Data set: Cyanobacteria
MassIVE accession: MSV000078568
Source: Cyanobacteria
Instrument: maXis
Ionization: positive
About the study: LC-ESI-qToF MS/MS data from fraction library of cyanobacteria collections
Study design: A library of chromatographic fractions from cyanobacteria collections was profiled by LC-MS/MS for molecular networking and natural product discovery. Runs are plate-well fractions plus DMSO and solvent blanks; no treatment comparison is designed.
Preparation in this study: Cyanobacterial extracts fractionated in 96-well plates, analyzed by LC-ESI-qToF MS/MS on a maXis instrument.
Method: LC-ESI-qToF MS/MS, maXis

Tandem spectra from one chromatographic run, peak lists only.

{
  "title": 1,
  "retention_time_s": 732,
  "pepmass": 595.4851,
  "data": [[525.287, 1000], [226.955, 638], [526.296, 614], [520.579, 583], [362.927, 543], [538.588, 465], [548.643, 441], [430.913, 417], [492.553, 417], [310.335, 386], [282.309, 378], [461.035, 378], [268.296, 370], [420.887, 370], [553.178, 370], [254.282, 362], [558.553, 362], [232.082, 354]]
}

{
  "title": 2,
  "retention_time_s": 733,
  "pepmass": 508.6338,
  "data": [[441.292, 1000], [256.264, 904], [304.976, 809], [284.293, 782], [265.956, 705], [327.211, 504], [419.251, 504], [285.299, 487], [421.217, 470], [426.181, 452], [268.294, 444], [439.204, 444], [491.316, 444], [185.886, 435], [368.421, 435], [452.237, 435], [226.951, 426], [270.318, 417]]
}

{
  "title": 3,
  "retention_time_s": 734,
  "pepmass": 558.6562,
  "data": [[226.955, 1000], [352.914, 937], [455.293, 906], [257.073, 859], [333.149, 828], [421.879, 766], [218.923, 719], [308.307, 719], [129.986, 703], [554.291, 703], [150.146, 672], [289.096, 672], [290.092, 672], [366.399, 672], [509.611, 672], [524.346, 672], [374.287, 641], [497.395, 625]]
}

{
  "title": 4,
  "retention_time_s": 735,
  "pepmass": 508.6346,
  "data": [[284.289, 1000], [256.261, 790], [441.289, 322], [505.341, 290], [340.366, 206], [226.951, 196], [300.920, 196], [442.295, 189], [239.087, 185], [270.316, 185], [453.785, 178], [506.292, 178], [264.932, 175], [258.274, 171], [506.553, 171], [422.226, 164], [238.260, 161], [459.250, 161]]
}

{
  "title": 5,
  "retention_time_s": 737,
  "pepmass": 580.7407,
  "data": [[536.576, 1000], [537.574, 298], [226.949, 176], [284.294, 145], [331.175, 136], [365.304, 118], [538.585, 118], [154.099, 105], [309.987, 105], [282.317, 103], [385.305, 103], [242.936, 98], [510.560, 92], [430.905, 91], [492.552, 91], [526.312, 87], [258.166, 85], [563.417, 85]]
}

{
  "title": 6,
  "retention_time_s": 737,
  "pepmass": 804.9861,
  "data": [[226.950, 1000], [430.911, 404], [265.964, 202], [803.460, 194], [158.961, 189], [673.888, 166], [566.896, 153], [273.187, 146], [363.929, 125], [283.277, 123], [362.930, 123], [666.890, 114], [405.121, 112], [634.960, 108], [711.903, 103], [635.878, 101], [440.935, 99], [242.921, 97]]
}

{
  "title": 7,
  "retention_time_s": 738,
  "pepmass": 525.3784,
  "data": [[522.601, 1000], [523.593, 574], [522.562, 451], [254.280, 401], [184.886, 357], [265.964, 248], [481.367, 243], [216.900, 233], [252.982, 233], [371.234, 233], [158.959, 228], [284.306, 228], [242.285, 223], [209.039, 213], [333.177, 213], [282.310, 203], [523.438, 203], [456.301, 198]]
}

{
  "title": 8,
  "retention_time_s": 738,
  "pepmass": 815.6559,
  "data": [[226.949, 1000], [751.525, 558], [813.497, 533], [447.904, 492], [750.963, 492], [401.935, 467], [430.916, 458], [150.131, 442], [587.184, 442], [451.371, 433], [719.878, 425], [217.105, 417], [343.026, 408], [364.901, 408], [216.932, 383], [447.957, 375], [135.000, 367], [158.966, 367]]
}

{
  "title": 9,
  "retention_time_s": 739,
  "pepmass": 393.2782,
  "data": [[158.962, 1000], [391.170, 398], [223.182, 392], [226.949, 370], [120.985, 354], [391.298, 337], [337.124, 309], [116.057, 276], [362.198, 276], [393.281, 276], [216.919, 260], [118.966, 232], [223.099, 227], [256.961, 227], [350.282, 227], [390.308, 227], [257.079, 216], [364.246, 216]]
}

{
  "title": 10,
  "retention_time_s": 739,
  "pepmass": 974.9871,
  "data": [[226.950, 1000], [362.927, 460], [430.911, 267], [158.963, 261], [294.945, 229], [702.860, 206], [838.831, 166], [265.965, 152], [634.864, 123], [312.263, 113], [320.952, 105], [440.866, 105], [362.713, 103], [704.983, 103], [906.805, 103], [228.956, 101], [361.887, 101], [825.564, 99]]
}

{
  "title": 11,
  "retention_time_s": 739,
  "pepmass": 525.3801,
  "data": [[522.584, 1000], [523.594, 621], [226.956, 581], [488.210, 492], [433.299, 484], [437.263, 468], [261.130, 452], [321.041, 411], [184.892, 403], [271.085, 403], [455.312, 403], [478.533, 403], [125.108, 387], [144.073, 379], [262.876, 379], [325.061, 379], [477.276, 379], [172.119, 371]]
}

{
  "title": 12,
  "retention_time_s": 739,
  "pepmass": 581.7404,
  "data": [[536.577, 1000], [226.953, 331], [537.576, 312], [254.290, 258], [158.968, 219], [579.350, 185], [311.928, 172], [282.316, 150], [578.628, 132], [511.556, 122], [469.932, 120], [530.508, 118], [538.575, 118], [552.342, 112], [497.238, 110], [444.244, 105], [536.641, 105], [499.245, 103]]
}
